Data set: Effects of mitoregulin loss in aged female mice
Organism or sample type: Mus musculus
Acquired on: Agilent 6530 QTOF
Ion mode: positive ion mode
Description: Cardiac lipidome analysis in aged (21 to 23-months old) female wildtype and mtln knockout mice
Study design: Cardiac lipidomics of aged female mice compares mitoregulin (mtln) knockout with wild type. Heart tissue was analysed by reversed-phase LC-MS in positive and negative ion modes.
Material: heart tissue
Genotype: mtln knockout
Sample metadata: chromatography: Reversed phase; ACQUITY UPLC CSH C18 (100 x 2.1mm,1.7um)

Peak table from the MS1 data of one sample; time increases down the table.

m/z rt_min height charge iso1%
589.925 6.29 1.9e3 2 83
826.538 6.30 7.8e3 1 69
1671.018 6.30 6.5e3 1 123
937.526 6.30 4.9e3 1 57
711.539 6.30 4.6e3 1 46
721.585 6.30 3.3e3 1 55
752.525 6.30 3.3e3 1 47
839.550 6.30 3.0e3 - -
910.511 6.30 2.9e3 1 63
707.383 6.32 7.3e3 1 53
1002.445 6.32 3.3e3 1 67
1622.103 6.32 2.7e3 - -
870.514 6.33 1.4e4 1 52
940.577 6.33 1.1e4 1 63
914.545 6.33 1.1e4 1 71
954.594 6.33 4.0e3 1 65
834.052 6.33 3.8e3 - -
863.453 6.34 4.8e3 1 58
886.520 6.34 3.6e3 1 62
899.518 6.34 2.3e3 1 87
879.413 6.34 1.8e3 1 64
430.655 6.35 9.7e3 3 77
369.601 6.35 2.2e3 3 62
1106.783 6.36 1.3e4 1 64
1289.944 6.36 5.6e3 1 85
417.331 6.36 1.8e3 - -
778.538 6.38 1.8e4 1 50
786.543 6.38 4.5e3 1 48
539.916 6.38 3.9e3 2 95
882.596 6.39 1.0e4 - -
878.571 6.39 7.8e3 1 53
1078.820 6.39 1.8e3 - -
1034.799 6.40 1.7e4 1 61
880.585 6.40 1.2e4 1 54
906.601 6.40 4.2e3 1 69
345.606 6.40 3.8e3 3 65
848.583 6.40 3.0e3 1 54
850.251 6.40 2.6e3 1 85
692.526 6.40 2.5e3 1 50
1640.069 6.40 2.4e3 1 85
812.545 6.41 8.8e3 - -
767.562 6.41 2.5e3 - -
1594.084 6.42 1.6e4 1 104
1598.036 6.42 8.4e3 1 109
1568.067 6.42 6.8e3 1 90
875.626 6.42 5.2e3 1 55
1586.109 6.42 4.3e3 1 100
1544.067 6.42 3.6e3 1 100
715.572 6.42 2.7e3 1 48
1636.118 6.42 2.6e3 1 96
1562.109 6.42 2.4e3 1 101
1644.094 6.42 2.3e3 1 83
1616.067 6.44 5.3e3 1 101
1612.119 6.44 5.3e3 1 98
889.643 6.44 4.2e3 1 59
798.560 6.44 2.3e3 - -
837.620 6.45 2.5e4 1 53
719.570 6.45 2.0e4 1 43
802.538 6.45 1.9e4 1 54
419.315 6.45 9.3e3 2 54
844.531 6.45 5.8e3 1 57
1590.069 6.45 2.4e3 1 102
1606.073 6.45 2.2e3 1 94
368.389 6.46 2.4e4 1 28
738.515 6.46 8.8e3 1 44
455.493 6.46 7.8e3 1 39
469.509 6.46 5.7e3 1 35
1638.118 6.46 2.9e3 1 83
741.553 6.47 2.4e3 - -
734.575 6.47 2.1e3 1 48
913.529 6.47 1.9e3 - -
813.558 6.48 3.7e3 - -
870.538 6.48 3.4e3 1 54
824.579 6.48 2.9e3 1 55
854.567 6.49 2.4e4 1 52
840.554 6.49 1.8e4 1 56
846.576 6.49 2.7e3 1 66
385.346 6.49 2.2e3 - -
752.563 6.49 1.9e3 - -
866.583 6.49 1.9e3 - -
718.538 6.51 4.0e3 - -
681.365 6.51 4.0e3 - -
721.503 6.51 2.8e3 1 31
356.351 6.51 1.8e3 - -
747.518 6.52 7.9e3 1 49
575.503 6.52 5.1e3 1 48
754.455 6.52 2.5e3 1 63
771.484 6.52 2.5e3 - -
682.380 6.52 2.1e3 - -
698.391 6.53 2.7e4 1 52
760.570 6.53 3.9e3 1 47
836.558 6.54 1.0e4 - -
1600.115 6.54 2.0e3 1 90
823.061 6.54 1.8e3 1 35
1564.126 6.55 7.6e3 1 90
750.509 6.55 6.5e3 1 49
850.593 6.55 4.5e3 1 61
1588.115 6.55 2.9e3 - -
1597.121 6.55 2.0e3 - -
895.661 6.57 1.2e4 1 59
448.336 6.57 7.1e3 2 50
872.543 6.57 6.5e3 1 58
890.545 6.57 3.0e3 1 38
794.064 6.57 2.5e3 - -
862.517 6.57 2.3e3 1 67
119.089 6.57 1.8e3 - -
848.587 6.57 1.8e3 - -
805.056 6.58 6.3e3 - -
889.529 6.58 4.6e3 - -
1463.030 6.59 5.6e3 - -
954.447 6.59 3.8e3 1 56
714.513 6.59 2.7e3 - -
1465.036 6.59 2.7e3 - -
797.065 6.59 2.1e3 2 112
682.470 6.60 2.6e3 - -
703.457 6.60 2.2e3 - -
754.561 6.61 9.8e3 1 55
746.517 6.61 4.7e3 - -
726.532 6.61 3.2e3 1 49
982.660 6.61 2.2e3 1 53
817.054 6.61 2.0e3 - -
740.558 6.62 1.1e4 - -
186.058 6.62 7.5e3 1 15
104.134 6.62 4.3e3 - -
681.482 6.62 3.8e3 - -
762.541 6.62 2.0e3 - -
764.530 6.64 2.8e4 1 49
838.571 6.64 6.9e3 1 55
316.321 6.64 3.1e3 - -
866.588 6.64 2.4e3 - -
217.105 6.64 1.9e3 - -
738.508 6.65 7.2e3 1 54
636.496 6.65 3.2e3 1 35
904.576 6.65 2.2e3 1 65
494.565 6.65 2.1e3 1 36
800.561 6.65 2.0e3 - -
882.600 6.66 1.5e4 1 53
787.067 6.66 9.5e3 2 99
525.048 6.66 8.4e3 3 105
799.544 6.66 2.1e3 - -
634.760 6.66 1.9e3 - -
1034.798 6.67 1.6e4 1 64
766.563 6.67 1.3e4 1 46
896.544 6.67 3.5e3 - -
709.585 6.67 3.4e3 - -
345.605 6.67 2.8e3 - -
822.601 6.68 2.3e4 1 48
858.600 6.68 1.1e4 1 52
426.323 6.68 6.8e3 2 63
1531.116 6.68 5.8e3 - -
743.563 6.68 4.4e3 - -
1179.832 6.68 2.8e3 - -
851.636 6.70 2.1e4 1 52
1634.113 6.70 1.5e4 1 129
1588.129 6.70 8.2e3 1 96
570.548 6.70 7.7e3 1 35
1596.109 6.70 7.1e3 - -
1572.118 6.70 5.9e3 1 74
907.689 6.70 5.2e3 1 55
1407.145 6.70 4.7e3 - -
1570.091 6.70 4.0e3 1 86
1598.113 6.70 3.7e3 - -
716.559 6.70 3.5e3 - -
1582.101 6.70 3.5e3 1 154
1600.126 6.70 3.4e3 - -
1562.115 6.70 3.1e3 - -
1620.113 6.70 3.1e3 - -
893.673 6.70 3.0e3 - -
1624.127 6.71 1.1e4 1 47
1548.120 6.71 7.2e3 1 99
818.063 6.71 7.2e3 - -
1623.127 6.71 6.1e3 - -
926.574 6.71 4.9e3 1 59
1220.343 6.71 4.6e3 2 155
810.033 6.74 1.5e4 - -
127.621 6.74 1.0e4 - -
127.407 6.74 8.7e3 - -
127.834 6.74 5.8e3 - -
127.513 6.75 1.1e4 - -
127.726 6.75 8.8e3 - -
127.300 6.75 4.4e3 - -
223.840 6.75 4.1e3 - -
928.591 6.77 1.4e4 1 57
740.524 6.79 1.6e4 1 44
1547.092 6.79 3.5e3 - -
812.591 6.80 5.5e3 - -
802.568 6.80 5.0e3 1 59
1512.106 6.81 1.7e4 1 85
1623.624 6.81 9.7e3 1 81
1544.205 6.81 8.1e3 1 97
952.588 6.81 3.3e3 - -
1221.844 6.81 3.0e3 - -
1619.124 6.81 2.6e3 - -
908.683 6.81 2.5e3 - -
582.473 6.83 1.6e4 1 37
1636.120 6.83 1.3e4 1 83
1636.627 6.83 6.5e3 2 160
1634.613 6.83 4.4e3 1 86
1212.838 6.83 3.8e3 - -
1626.130 6.83 2.9e3 1 107
